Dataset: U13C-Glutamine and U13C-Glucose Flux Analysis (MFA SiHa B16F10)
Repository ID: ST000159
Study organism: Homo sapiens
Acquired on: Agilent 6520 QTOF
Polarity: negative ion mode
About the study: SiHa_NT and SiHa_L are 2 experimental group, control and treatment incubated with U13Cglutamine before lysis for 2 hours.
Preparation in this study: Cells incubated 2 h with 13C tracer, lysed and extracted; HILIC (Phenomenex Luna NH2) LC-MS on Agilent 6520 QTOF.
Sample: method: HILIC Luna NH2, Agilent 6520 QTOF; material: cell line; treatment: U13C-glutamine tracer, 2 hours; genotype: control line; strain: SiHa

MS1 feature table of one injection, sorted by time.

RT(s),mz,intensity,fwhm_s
1939,254.905,1.1e3,102
1940,285.047,2.7e3,137
1940,325.032,1.6e3,15
1940,968.001,1.0e3,39
1942,389.309,1.6e3,59
1943,494.942,1.1e3,10
1943,272.099,1.1e3,22
1944,196.904,1.2e3,22
1944,202.053,1.0e3,46
1947,311.905,1.3e3,58
1947,339.896,1.0e3,30
1950,818.584,1.0e3,110
1951,249.027,1.8e3,11
1953,176.930,1.1e3,11
1953,356.000,1.0e3,32
1955,177.041,2.4e3,181
1956,249.031,2.2e3,29
1956,291.101,1.1e3,6
1957,288.910,1.5e3,46
1958,270.881,1.8e3,169
1958,330.993,1.0e3,10
1960,520.845,1.1e3,65
1961,168.964,1.1e3,9
1962,173.076,1.3e3,17
1963,249.027,2.0e3,9
1963,448.987,1.2e3,21
1964,600.233,1.1e3,74
1966,143.107,1.1e3,50
1967,214.913,1.2e3,82
1967,291.101,1.1e3,17
1967,314.902,1.0e3,31
1969,146.030,1.4e3,19
1971,294.891,1.2e3,11
1974,176.929,1.0e3,14
1974,277.120,1.0e3,97
1975,288.909,1.6e3,10
1980,194.931,2.2e3,10
1980,465.152,1.3e3,14
1981,297.028,1.3e3,61
1982,195.035,1.1e3,11
1984,288.910,1.4e3,82
1986,257.924,2.1e3,74
1986,312.986,1.6e3,29
1986,389.308,1.5e3,60
1986,332.269,1.4e3,77
1988,249.031,2.2e3,32
1989,465.162,1.5e3,7
1990,194.904,2.2e3,6
1990,272.102,1.1e3,46
1990,168.962,1.1e3,30
1990,261.059,1.0e3,65
1991,318.150,1.1e3,16
1993,448.989,1.2e3,100
1995,234.925,1.4e3,13
1995,196.907,1.1e3,13
1996,195.034,1.2e3,46
1998,285.046,2.7e3,63
1998,465.152,1.3e3,9
2001,174.061,1.3e3,6
2003,306.076,1.6e3,53
2003,312.986,1.6e3,49
2004,291.102,1.2e3,6
2006,811.685,1.3e3,163
2006,357.997,1.3e3,23
2007,194.931,2.9e3,7
2008,212.075,1.0e3,12
2012,443.130,1.2e3,32
2012,254.906,1.0e3,72
2013,332.269,1.4e3,72
2015,196.905,1.2e3,22
2016,249.030,2.2e3,34
2017,261.058,1.1e3,31
2018,270.881,1.6e3,67
2018,370.867,1.4e3,58
2018,448.985,1.1e3,7
2019,194.936,2.7e3,10
2019,176.931,1.1e3,11
2021,325.029,1.8e3,111
2022,465.152,1.3e3,18
2022,134.973,1.1e3,56
2024,202.053,1.0e3,98
2026,330.916,1.4e3,64
2028,311.905,1.2e3,88
2028,173.076,1.1e3,14
2030,214.912,1.0e3,7
2031,288.907,1.1e3,9
2033,194.929,2.5e3,19
2033,257.926,1.7e3,26
2035,233.922,1.7e3,20
2035,465.153,1.3e3,5
2037,257.923,1.9e3,27
2037,414.870,1.5e3,14
2038,314.905,1.3e3,22
2038,367.241,1.1e3,13
2040,297.028,1.3e3,62
2040,272.100,1.2e3,31
2041,209.068,1.3e3,134
2042,330.915,1.4e3,24
2042,176.982,1.1e3,4
2043,120.037,1.7e3,59
2043,443.126,1.2e3,6
2043,330.918,1.2e3,8
2045,249.032,2.0e3,16
2050,291.098,1.2e3,30
2050,476.841,1.1e3,37
2050,198.956,1.0e3,21
2050,314.899,1.0e3,18
2052,370.871,1.1e3,8
2053,195.032,1.0e3,18
2055,257.923,2.1e3,6
2056,194.936,2.5e3,11
2057,192.069,1.4e3,5
2061,194.904,1.9e3,8
2062,192.903,1.2e3,50
2062,196.996,1.0e3,6
2063,176.981,1.2e3,34
2063,314.900,1.1e3,7
2065,214.913,1.3e3,74
2065,334.143,1.1e3,30
2065,209.066,1.1e3,19
2066,332.910,1.1e3,7
2067,253.018,1.6e3,12
2069,257.923,1.9e3,12
2069,389.308,1.4e3,80
2070,442.135,1.1e3,117
2071,234.922,1.3e3,20
2075,194.929,2.3e3,14
2075,460.967,1.2e3,31
2076,270.883,1.3e3,5
2076,288.912,1.1e3,12
2080,291.096,1.1e3,15
2090,332.272,1.3e3,11
2091,358.880,1.2e3,114
